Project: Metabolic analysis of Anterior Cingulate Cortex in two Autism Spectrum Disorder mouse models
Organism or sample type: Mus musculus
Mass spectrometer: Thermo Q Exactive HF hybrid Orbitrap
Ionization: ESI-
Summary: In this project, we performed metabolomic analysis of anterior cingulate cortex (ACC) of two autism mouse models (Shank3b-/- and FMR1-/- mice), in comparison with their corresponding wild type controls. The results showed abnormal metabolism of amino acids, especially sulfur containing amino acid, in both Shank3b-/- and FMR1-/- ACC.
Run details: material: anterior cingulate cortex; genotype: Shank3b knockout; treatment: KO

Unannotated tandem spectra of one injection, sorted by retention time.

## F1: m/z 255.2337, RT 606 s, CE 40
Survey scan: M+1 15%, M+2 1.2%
mass|Abund %
255.1411|1
255.1722|1
255.2337|100
255.3125|1

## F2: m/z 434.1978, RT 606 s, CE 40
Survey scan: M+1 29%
mass|Abund %
56.9597|73
100.8767|62
111.1097|73
434.1976|100

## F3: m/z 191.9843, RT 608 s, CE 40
mass|Abund %
59.0141|100
80.9689|2
92.0763|2
107.9268|6
109.0048|2
143.8904|3
147.9931|3

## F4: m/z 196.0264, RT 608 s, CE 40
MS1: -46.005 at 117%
mass|Abund %
93.8629|50
117.8617|45
132.0125|74
133.0101|100
176.0198|68

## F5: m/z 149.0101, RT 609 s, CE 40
mass|Abund %
51.3733|9
53.3243|9
74.9908|19
82.5674|12
82.5737|13
95.5126|10
133.9917|10
149.0101|100

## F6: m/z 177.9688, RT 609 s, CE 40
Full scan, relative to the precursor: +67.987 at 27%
mass|Abund %
59.0140|100
70.0082|4
90.9243|4
165.1844|3

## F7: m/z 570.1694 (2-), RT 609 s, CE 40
mass|Abund %
92.4257|53
95.4775|55
96.3476|58
100.0829|55
117.0389|61
203.7667|69
239.0496|61
327.6513|65
363.8870|65
439.1209|100

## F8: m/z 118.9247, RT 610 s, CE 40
mass|Abund %
99.9260|2
101.9244|6
101.9307|1
118.9247|100

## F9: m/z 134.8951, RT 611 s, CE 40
mass|Abund %
99.9262|4
134.8951|100

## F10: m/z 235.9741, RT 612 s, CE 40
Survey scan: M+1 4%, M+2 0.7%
mass|Abund %
59.0140|100
60.0173|2
191.9845|8
208.9513|3
235.9740|5

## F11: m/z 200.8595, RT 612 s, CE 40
mass|Abund %
59.0141|10
99.9261|100
100.9261|3
200.8597|74

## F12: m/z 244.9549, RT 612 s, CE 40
mass|Abund %
142.9254|100
143.9259|9
200.8552|3
208.1972|3
244.9555|45

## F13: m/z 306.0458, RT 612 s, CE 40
mass|Abund %
109.9715|35
130.9233|35
131.0140|46
149.1271|35
169.1902|29
174.0253|100
175.0212|95
276.8544|30
288.0349|98
302.2926|50

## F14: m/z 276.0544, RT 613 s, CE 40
mass|Abund %
76.0239|27
130.0181|87
131.0152|100
145.0303|54
204.0369|31

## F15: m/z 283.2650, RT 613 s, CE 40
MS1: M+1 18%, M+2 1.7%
mass|Abund %
283.1748|1
283.2650|100
283.3216|1
283.3390|1

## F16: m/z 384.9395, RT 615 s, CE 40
mass|Abund %
59.0140|100
171.9788|23
224.8900|20
302.2928|44

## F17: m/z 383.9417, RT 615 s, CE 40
mass|Abund %
57.9288|25
59.0141|100
61.8977|23
193.9644|34
235.9748|51
319.2233|22

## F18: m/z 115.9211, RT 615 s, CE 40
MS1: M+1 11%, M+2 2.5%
mass|Abund %
99.9261|40
100.9263|1
115.9210|100

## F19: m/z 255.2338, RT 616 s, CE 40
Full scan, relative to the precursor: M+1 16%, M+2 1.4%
mass|Abund %
244.0352|1
255.2337|100

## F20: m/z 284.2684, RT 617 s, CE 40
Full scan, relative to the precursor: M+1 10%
mass|Abund %
136.0159|2
284.2683|100

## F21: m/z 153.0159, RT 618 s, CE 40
mass|Abund %
72.0118|5
87.1217|5
113.9995|7
133.0098|100
142.0391|6
153.0166|20

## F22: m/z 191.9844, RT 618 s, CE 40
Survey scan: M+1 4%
mass|Abund %
59.0140|100
64.5105|2
66.3195|3
68.8692|3
80.9753|3
93.7046|2
99.1869|2
107.9270|5

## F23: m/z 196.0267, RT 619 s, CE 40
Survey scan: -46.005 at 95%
mass|Abund %
50.7155|47
58.4908|46
66.0848|43
97.0713|47
97.3126|49
132.0132|100

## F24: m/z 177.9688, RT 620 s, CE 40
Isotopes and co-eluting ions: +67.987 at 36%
mass|Abund %
59.0141|100
131.0508|4

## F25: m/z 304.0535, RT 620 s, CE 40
mass|Abund %
81.0700|68
130.0172|78
173.0275|100
174.0233|98

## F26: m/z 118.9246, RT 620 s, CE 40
mass|Abund %
99.9259|2
101.9241|5
101.9309|1
118.9247|100

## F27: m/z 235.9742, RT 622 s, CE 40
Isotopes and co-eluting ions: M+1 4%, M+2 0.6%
mass|Abund %
59.0140|100
60.0174|2
191.9846|7
208.9512|3
235.9742|5

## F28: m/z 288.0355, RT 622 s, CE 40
mass|Abund %
59.0141|47
142.0279|37
142.9245|46
288.0350|100

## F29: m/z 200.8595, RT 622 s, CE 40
mass|Abund %
59.0141|9
99.9261|100
100.9263|4
200.8597|67

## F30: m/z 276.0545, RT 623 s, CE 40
mass|Abund %
51.8994|20
56.8938|21
130.0179|76
131.0143|100
140.8902|24
144.0338|26
193.7797|23
232.0492|28
236.2298|22
276.0556|50
